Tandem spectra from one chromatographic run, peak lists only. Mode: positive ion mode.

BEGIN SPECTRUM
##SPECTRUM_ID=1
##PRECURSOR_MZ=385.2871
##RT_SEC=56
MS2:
43.0535=0.50
55.0552=0.50
57.0363=0.50
67.0588=1.00
67.9386=0.25
77.0447=0.25
79.0585=1.00
81.0718=0.50
86.0976=0.25
91.0625=0.50
93.0690=0.50
95.0878=0.75
105.0724=0.50
107.0873=0.50
117.0712=0.50
119.0870=0.75
121.0999=0.25
123.9888=0.25
129.0742=0.25
131.0906=0.50
132.0853=0.25
133.1080=0.25
145.1093=0.50
147.1343=0.50
157.1049=0.25
161.1325=0.25
165.1371=0.25
173.1402=0.50
187.1526=0.50
201.1696=0.25
202.7714=0.25
211.1635=0.25
222.1930=0.25
295.2068=0.50
310.2164=0.50
385.2882=0.50
END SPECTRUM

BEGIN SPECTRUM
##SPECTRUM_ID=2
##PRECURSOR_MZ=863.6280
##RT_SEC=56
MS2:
120.1106=0.05
184.0814=1.00
185.0838=0.09
228.1844=0.05
493.0381=0.05
760.8203=0.05
804.5369=0.05
806.6190=0.05
808.6080=0.07
855.0955=0.05
860.9741=0.07
END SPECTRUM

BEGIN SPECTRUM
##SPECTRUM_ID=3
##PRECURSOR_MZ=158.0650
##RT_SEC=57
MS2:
42.0342=0.04
46.0301=0.07
57.0713=0.07
77.0422=0.07
91.0558=0.07
102.0988=0.04
103.0553=0.15
115.0590=0.07
116.0621=0.04
128.0496=0.09
130.0692=1.00
131.0697=0.07
141.0563=0.04
142.0696=0.04
143.0765=0.17
END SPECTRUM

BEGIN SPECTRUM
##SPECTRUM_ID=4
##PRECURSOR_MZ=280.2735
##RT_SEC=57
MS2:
57.0713=0.24
58.0779=0.04
101.0648=0.07
149.0275=1.00
150.0293=0.94
201.0520=0.09
202.0536=0.18
END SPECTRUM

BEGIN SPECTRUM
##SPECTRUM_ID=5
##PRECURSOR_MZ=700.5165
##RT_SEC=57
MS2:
155.0069=0.06
156.9587=0.12
160.0408=0.06
169.8148=0.06
174.1514=0.06
183.9041=0.06
184.0795=1.00
185.8360=0.06
189.1149=0.06
197.9751=0.06
201.1138=0.06
207.1211=0.06
214.9606=0.06
215.2017=0.06
221.0862=0.06
238.9116=0.06
262.1167=0.06
263.1964=0.06
264.9480=0.06
265.9211=0.06
268.7129=0.06
270.3349=0.06
287.2612=0.06
296.1154=0.06
311.2718=0.12
371.1286=0.12
536.9672=0.12
537.5080=0.12
547.4817=0.52
558.6262=0.06
559.5001=0.17
565.5398=0.06
569.9466=0.06
620.5405=0.12
698.3110=0.12
700.5187=0.79
END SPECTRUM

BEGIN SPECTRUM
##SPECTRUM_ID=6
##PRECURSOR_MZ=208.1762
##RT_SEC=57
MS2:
45.0354=0.10
57.0384=0.07
59.0577=0.10
69.0715=0.07
81.0731=0.07
86.1015=0.07
91.0572=1.00
93.0744=0.07
105.0753=0.07
117.0742=0.17
120.0844=0.14
131.0858=0.07
142.0898=0.07
178.1316=0.14
180.2235=0.07
190.1716=0.07
192.1458=0.17
193.1582=0.25
208.1762=0.99
END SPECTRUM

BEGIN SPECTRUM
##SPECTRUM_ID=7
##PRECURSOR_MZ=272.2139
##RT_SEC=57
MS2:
69.0727=0.26
75.0289=1.00
82.0669=0.26
84.0805=0.26
86.0989=0.26
91.0585=0.26
93.0731=0.26
100.0755=0.26
103.9633=0.13
104.1095=0.26
105.0552=0.13
105.8706=0.13
107.0873=0.26
109.1022=0.13
111.0278=0.13
117.0727=0.13
137.0641=0.13
137.8995=0.13
138.0399=0.13
141.1281=0.13
144.1814=0.13
148.0648=0.13
154.1577=0.13
156.0568=0.13
156.1867=0.13
162.9573=0.13
166.0685=0.13
167.8427=0.13
176.0464=0.13
185.1412=0.13
187.7760=0.13
192.0309=0.13
196.8102=0.13
208.1823=0.26
224.2423=0.26
254.2607=0.26
END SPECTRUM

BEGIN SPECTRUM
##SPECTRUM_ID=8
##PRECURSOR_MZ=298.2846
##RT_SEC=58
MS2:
43.0535=0.13
55.0594=0.19
56.0514=0.47
59.0534=0.13
60.0446=0.13
67.0565=0.36
69.0739=0.32
79.0573=0.19
81.0731=0.26
82.0682=0.26
83.0860=0.26
86.0637=0.19
87.0482=0.19
91.0545=0.13
93.0744=0.13
95.0891=0.19
96.0839=0.13
97.1047=0.13
105.0724=0.19
109.1022=0.19
111.1151=0.06
113.0658=0.06
119.0839=0.06
121.1030=0.19
122.0995=0.06
123.1172=0.06
126.0947=0.06
133.1016=0.06
135.1295=0.06
136.0688=0.55
137.1398=0.06
233.2607=0.13
250.2675=0.32
262.2624=0.51
263.2556=0.13
280.2751=1.00
END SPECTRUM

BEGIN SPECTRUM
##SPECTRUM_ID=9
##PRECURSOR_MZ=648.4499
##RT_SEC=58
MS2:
170.1574=0.05
179.0068=0.05
184.0757=1.00
185.0571=0.05
185.7958=0.05
196.8457=0.05
203.0376=0.05
204.0361=0.05
206.0142=0.05
207.8499=0.05
210.1029=0.05
210.7961=0.05
220.9588=0.05
222.1742=0.05
229.7474=0.05
239.9271=0.05
241.1565=0.05
243.3000=0.05
253.1706=0.10
263.2488=0.05
267.0499=0.05
268.1465=0.05
277.9788=0.05
280.2681=0.05
280.8919=0.05
287.9715=0.05
290.1745=0.05
298.8229=0.05
299.1096=0.05
312.7638=0.05
415.2902=0.10
471.4667=0.10
556.3797=0.10
630.6500=0.10
643.6475=0.10
648.4484=0.40
END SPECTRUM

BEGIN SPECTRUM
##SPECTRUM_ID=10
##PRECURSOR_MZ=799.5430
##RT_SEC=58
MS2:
136.0672=0.50
137.0723=0.20
184.0795=1.00
185.0896=0.20
185.9644=0.10
187.9648=0.10
206.1877=0.10
221.0820=0.10
221.8287=0.10
223.1451=0.10
229.2280=0.10
265.9807=0.20
277.8664=0.10
284.0262=0.10
287.2803=0.10
287.9333=0.10
293.9188=0.10
295.0354=0.10
299.2603=0.10
304.3557=0.10
304.8536=0.10
308.0174=0.10
319.7516=0.10
326.2376=0.10
329.3776=0.10
330.9020=0.10
332.1968=0.20
405.7230=0.20
510.5411=0.20
533.0632=0.20
648.4377=0.10
663.5156=0.20
714.6121=0.20
739.3856=0.20
740.5363=0.20
781.5906=0.30
END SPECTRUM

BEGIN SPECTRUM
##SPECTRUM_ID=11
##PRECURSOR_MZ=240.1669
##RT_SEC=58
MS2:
59.0534=0.33
73.0301=1.00
77.1076=0.33
87.0430=0.29
89.0660=0.33
91.0598=0.29
91.9983=0.29
96.0454=0.29
101.1284=0.29
113.8817=0.33
119.9658=0.33
132.9022=0.33
150.1327=0.29
156.1551=0.29
158.0858=0.29
161.1415=0.29
166.9862=0.29
168.0466=0.29
169.8056=0.29
169.9302=0.29
172.8962=0.33
175.1841=0.29
180.1330=0.29
184.0814=0.33
188.1980=0.29
189.9508=0.29
192.8321=0.29
195.1595=0.29
195.8787=0.29
198.1571=0.29
198.8898=0.29
202.1355=0.29
203.1939=0.29
203.9538=0.29
211.0819=0.33
235.9838=0.33
END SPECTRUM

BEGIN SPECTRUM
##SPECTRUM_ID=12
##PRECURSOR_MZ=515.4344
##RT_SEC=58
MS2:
55.0219=0.33
89.0116=0.33
115.0258=0.33
120.1368=0.33
143.0244=1.00
161.0345=0.33
169.0702=0.33
225.7812=0.33
289.2058=0.33
315.2691=0.33
317.2035=0.29
322.0602=0.29
323.0016=0.29
325.1268=0.29
326.7506=0.29
327.1801=0.29
330.0206=0.29
330.8611=0.29
332.2609=0.29
332.3967=0.29
334.4034=0.29
360.9679=0.33
362.8956=0.29
371.6785=0.29
373.6916=0.29
374.1345=0.29
376.0480=0.29
376.9424=0.29
379.1503=0.29
380.4375=0.29
383.0791=0.29
386.9673=0.29
388.1459=0.29
389.2404=0.29
497.3696=0.33
513.4826=0.33
END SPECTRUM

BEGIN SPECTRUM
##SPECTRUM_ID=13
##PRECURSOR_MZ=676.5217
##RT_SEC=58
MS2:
89.0620=0.12
134.1559=0.06
134.8894=0.06
140.0167=0.06
143.0227=0.06
174.1718=0.06
184.0776=1.00
187.0027=0.06
189.0415=0.06
200.7691=0.06
201.2573=0.06
214.8761=0.06
225.9840=0.06
234.8108=0.06
239.2897=0.06
288.3412=0.06
293.8272=0.06
310.8876=0.06
321.9467=0.06
330.9506=0.06
331.6950=0.06
348.1472=0.06
350.9244=0.06
362.8206=0.06
367.9138=0.06
381.1396=0.06
384.9766=0.06
385.1917=0.06
396.3708=0.06
433.3127=0.06
434.1702=0.06
434.3137=0.06
457.6995=0.06
535.4963=0.12
617.3798=0.12
676.5204=0.58
END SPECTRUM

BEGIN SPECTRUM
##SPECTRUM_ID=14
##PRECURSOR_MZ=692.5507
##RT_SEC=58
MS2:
184.0795=1.00
692.5555=0.48
END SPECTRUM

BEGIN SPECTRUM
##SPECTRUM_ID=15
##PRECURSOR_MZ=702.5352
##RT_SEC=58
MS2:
184.0795=1.00
561.5065=0.07
702.5325=0.59
END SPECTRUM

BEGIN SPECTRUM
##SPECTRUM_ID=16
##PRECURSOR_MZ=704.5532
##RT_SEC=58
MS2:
184.0795=1.00
704.5530=0.79
END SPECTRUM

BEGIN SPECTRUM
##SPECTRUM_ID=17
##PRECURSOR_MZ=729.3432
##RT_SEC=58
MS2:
184.0795=0.71
704.5530=1.00
END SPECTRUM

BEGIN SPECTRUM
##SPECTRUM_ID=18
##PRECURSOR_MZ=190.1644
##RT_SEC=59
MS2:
41.0424=1.00
42.0223=0.50
45.9348=0.43
46.0721=0.43
47.9666=0.43
68.0336=0.50
69.0703=0.50
71.0524=0.50
78.0024=1.00
89.0169=0.50
91.0558=0.50
92.9836=0.50
104.0564=0.50
104.9097=0.50
105.0422=0.50
109.0332=0.50
113.0971=0.50
116.0561=0.50
117.0574=0.50
120.0874=0.50
131.0648=1.00
140.8327=0.43
141.0430=0.43
142.0713=0.43
143.0865=0.43
143.8356=0.43
144.0413=0.50
145.9009=0.43
146.0622=0.50
147.0627=0.50
148.0990=0.43
150.1154=0.43
151.1935=0.43
169.1159=0.50
172.0637=1.00
186.9027=0.50
END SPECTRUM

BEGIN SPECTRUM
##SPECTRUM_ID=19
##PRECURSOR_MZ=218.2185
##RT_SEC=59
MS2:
41.0388=0.17
42.0360=0.17
43.0572=0.17
44.0486=0.26
45.0363=0.09
55.0562=0.17
57.0713=0.43
62.0618=0.09
70.0655=0.35
71.0868=0.17
76.0255=0.17
88.0766=1.00
91.0558=0.09
95.0877=0.17
102.0988=0.09
105.0047=0.09
106.0919=0.43
110.0658=0.09
112.0489=0.09
117.0650=0.09
118.0662=0.17
119.0517=0.09
120.0874=0.09
123.0579=0.09
128.0543=0.09
131.0552=0.09
132.0320=0.09
139.0356=0.17
144.0835=0.35
145.0805=0.93
147.0661=0.26
156.1832=0.17
157.0766=0.17
174.1884=0.26
200.2039=0.26
218.2201=0.67
END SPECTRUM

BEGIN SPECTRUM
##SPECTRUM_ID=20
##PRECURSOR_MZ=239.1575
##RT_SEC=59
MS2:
45.0344=1.00
89.0633=0.25
END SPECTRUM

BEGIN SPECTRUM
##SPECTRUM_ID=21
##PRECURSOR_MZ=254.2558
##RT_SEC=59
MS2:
59.0534=1.00
73.0301=0.67
87.0469=0.67
89.0619=0.67
97.8692=0.67
106.8852=0.33
107.0858=0.33
111.8764=0.33
112.0355=0.33
115.0635=0.33
123.0407=0.33
124.0326=0.33
127.0306=0.33
127.8572=0.33
131.0761=0.33
136.0655=0.33
139.0804=0.33
140.1048=0.33
141.0396=0.33
145.1008=0.67
148.0426=0.33
152.0761=0.67
153.0968=0.33
157.0608=0.33
159.1052=0.33
162.1509=0.33
167.8007=0.67
168.0794=0.33
170.9962=0.33
177.9197=0.67
178.1334=0.33
181.1037=0.33
190.9845=0.33
191.1613=0.33
196.0774=0.67
237.1726=0.67
END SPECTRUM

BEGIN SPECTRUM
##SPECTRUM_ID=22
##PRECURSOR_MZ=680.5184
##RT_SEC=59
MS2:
99.1273=0.16
125.0505=0.08
130.0884=0.08
159.9075=0.08
177.1183=0.16
184.0795=0.74
185.0780=0.24
199.9157=0.08
204.9525=0.08
213.1286=0.08
226.1424=0.08
231.1533=0.08
240.0838=0.16
243.1618=0.08
285.1427=0.16
309.3110=0.08
312.6593=0.08
316.1430=0.08
327.7903=0.08
331.9278=0.08
339.0374=0.08
340.1018=0.08
341.3859=0.08
358.3345=0.08
358.9653=0.08
442.2130=0.16
464.3984=0.08
467.0613=0.08
468.4868=0.08
469.3055=0.08
501.3327=0.08
550.0593=0.16
551.3588=0.16
559.9521=0.08
607.4226=0.75
663.4755=1.00
END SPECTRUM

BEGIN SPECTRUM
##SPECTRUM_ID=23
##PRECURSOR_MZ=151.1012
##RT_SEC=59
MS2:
40.9794=0.11
42.0515=0.11
43.0185=0.13
45.0353=1.00
49.9439=0.11
50.9490=0.13
55.8978=0.11
59.9652=0.11
63.0790=0.11
70.0385=0.11
71.9735=0.11
73.0217=0.11
78.0359=0.11
80.0563=0.13
81.0452=0.13
85.0238=0.11
88.0977=0.11
88.9360=0.11
91.0665=0.11
94.0627=0.11
95.0480=0.13
95.8677=0.11
96.0729=0.11
98.9608=0.11
101.0281=0.11
105.0364=0.11
106.0760=0.13
108.0697=0.13
109.0713=0.13
110.0171=0.11
113.8921=0.11
114.9248=0.11
122.0917=0.11
123.0594=0.11
132.9751=0.11
146.9298=0.13
END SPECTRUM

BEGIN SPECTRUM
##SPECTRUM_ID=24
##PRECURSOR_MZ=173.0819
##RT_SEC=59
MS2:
40.0117=0.14
71.0666=0.17
74.9084=0.14
76.0230=0.50
89.0394=0.17
91.0585=0.33
92.0522=0.17
95.0672=0.17
100.0248=0.17
102.0306=0.17
103.0368=0.17
104.0478=0.17
112.0459=0.17
113.0627=0.17
117.0635=0.17
118.0677=1.00
118.8846=0.14
119.0455=0.14
126.9229=0.14
127.1558=0.14
128.0495=0.33
128.9209=0.14
129.0518=0.17
130.0644=0.17
131.0600=0.33
133.9688=0.14
136.0721=0.14
141.0980=0.14
142.0713=0.14
143.0664=0.17
144.0447=0.17
145.0788=0.33
146.0622=0.50
148.9674=0.17
155.0699=0.17
171.0697=0.17
END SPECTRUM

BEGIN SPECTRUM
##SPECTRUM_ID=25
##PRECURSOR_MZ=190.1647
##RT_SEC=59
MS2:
41.0388=0.43
57.0702=1.00
73.0613=0.50
77.0398=0.43
78.0012=0.43
84.0817=1.00
91.0558=1.00
111.9909=0.50
113.0702=0.50
120.0828=1.00
122.0637=0.50
130.0435=0.50
131.0632=0.50
134.0468=0.43
134.9188=0.43
135.0984=0.43
135.8263=0.43
137.1216=0.43
137.8978=0.43
139.1052=0.43
140.1764=0.43
142.0060=0.43
144.0767=0.43
146.0792=0.43
147.0627=0.43
148.0990=0.43
148.8713=0.43
149.1132=0.43
153.8106=0.43
155.0244=0.43
159.8790=0.43
160.1226=0.43
161.0968=0.43
162.1295=0.43
163.0524=0.43
175.9438=0.50
END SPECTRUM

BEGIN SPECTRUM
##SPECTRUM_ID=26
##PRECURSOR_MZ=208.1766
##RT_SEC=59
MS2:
41.0388=0.07
57.0745=0.07
59.0534=0.11
65.0259=0.04
69.0727=0.14
75.0483=0.04
79.0535=0.07
81.0730=0.04
82.0669=0.04
86.0963=0.11
91.0571=0.84
92.0522=0.04
93.0730=0.07
95.0617=0.07
103.0553=0.11
105.0724=0.11
106.0688=0.07
115.0771=0.07
117.0742=0.23
119.0777=0.11
120.0890=0.11
134.1038=0.04
134.9367=0.04
142.0897=0.07
155.8637=0.04
162.0686=0.04
178.1353=0.07
190.1638=0.11
192.1457=0.11
193.1483=0.44
194.0087=0.04
208.1741=1.00
END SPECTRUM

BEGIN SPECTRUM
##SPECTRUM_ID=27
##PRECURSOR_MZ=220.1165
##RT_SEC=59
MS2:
57.0076=0.25
70.0643=0.25
72.0689=0.25
82.0580=0.25
91.0558=0.75
104.0464=0.25
106.0717=0.25
108.0653=0.25
120.0458=0.25
129.0518=0.25
131.0696=0.25
132.0917=0.25
145.0822=0.75
146.0656=0.25
147.0695=0.25
157.0802=0.75
158.0681=0.50
159.0928=0.21
160.0692=0.21
161.9077=0.25
163.0524=0.21
166.7955=0.21
167.0642=0.25
173.0070=0.21
173.1124=0.21
173.9752=0.25
176.0761=0.21
177.1407=0.25
178.1278=0.21
183.9594=0.21
185.0800=1.00
188.0707=0.25
191.0524=0.25
203.0896=0.50
205.1215=0.25
208.1842=0.50
END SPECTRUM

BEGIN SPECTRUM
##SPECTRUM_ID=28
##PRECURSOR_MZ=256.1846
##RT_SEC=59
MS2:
45.0344=0.94
89.0606=1.00
133.0918=0.10
END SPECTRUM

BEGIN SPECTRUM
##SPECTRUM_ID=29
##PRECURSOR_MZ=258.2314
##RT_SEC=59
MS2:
45.0382=0.20
61.0287=0.20
69.0738=0.20
70.0679=0.20
72.0844=0.20
84.0817=0.40
89.0619=0.80
91.0638=0.20
105.0753=0.80
112.0533=0.20
117.0818=0.80
133.0853=0.20
154.0513=0.17
154.8932=0.17
157.0273=0.17
158.1017=0.17
159.1194=0.20
161.1717=0.17
162.1671=0.17
163.1529=0.40
164.1723=0.17
164.9457=0.17
167.0842=0.17
168.9916=0.17
169.1707=0.17
170.2160=0.17
171.8665=0.17
175.1301=0.17
176.1284=0.17
178.0922=0.17
182.7776=0.17
183.8850=0.17
186.1273=0.20
189.9836=0.17
245.8097=0.20
258.2313=1.00
END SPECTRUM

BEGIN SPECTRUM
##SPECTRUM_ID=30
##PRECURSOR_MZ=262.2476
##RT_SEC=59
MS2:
57.0692=0.26
70.0690=0.26
71.0856=0.13
84.0856=0.13
86.1041=0.13
88.0766=0.40
91.0558=0.26
102.0988=0.13
144.0885=0.13
170.1005=0.13
171.8868=0.11
179.0518=0.11
179.1590=0.11
179.8708=0.11
182.0923=0.11
187.0660=0.11
190.8990=0.11
191.0272=0.11
197.7655=0.11
198.0898=0.11
198.1907=0.11
200.2119=1.00
205.1437=0.11
206.0242=0.11
209.1668=0.11
212.2411=0.11
213.1655=0.11
215.1089=0.11
218.8808=0.11
219.2219=0.11
233.7373=0.13
234.0877=0.13
236.8221=0.13
236.9281=0.11
244.2368=0.13
262.2464=0.53
END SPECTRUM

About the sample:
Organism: Homo sapiens
Acquired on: ABI Sciex 6600 TripleTOF
Preparation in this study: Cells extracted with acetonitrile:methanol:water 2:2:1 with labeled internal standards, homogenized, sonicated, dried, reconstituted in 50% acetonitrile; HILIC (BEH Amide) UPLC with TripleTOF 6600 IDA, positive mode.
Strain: MCF-7
Genotype: wild type
Material: breast cancer cells
Sample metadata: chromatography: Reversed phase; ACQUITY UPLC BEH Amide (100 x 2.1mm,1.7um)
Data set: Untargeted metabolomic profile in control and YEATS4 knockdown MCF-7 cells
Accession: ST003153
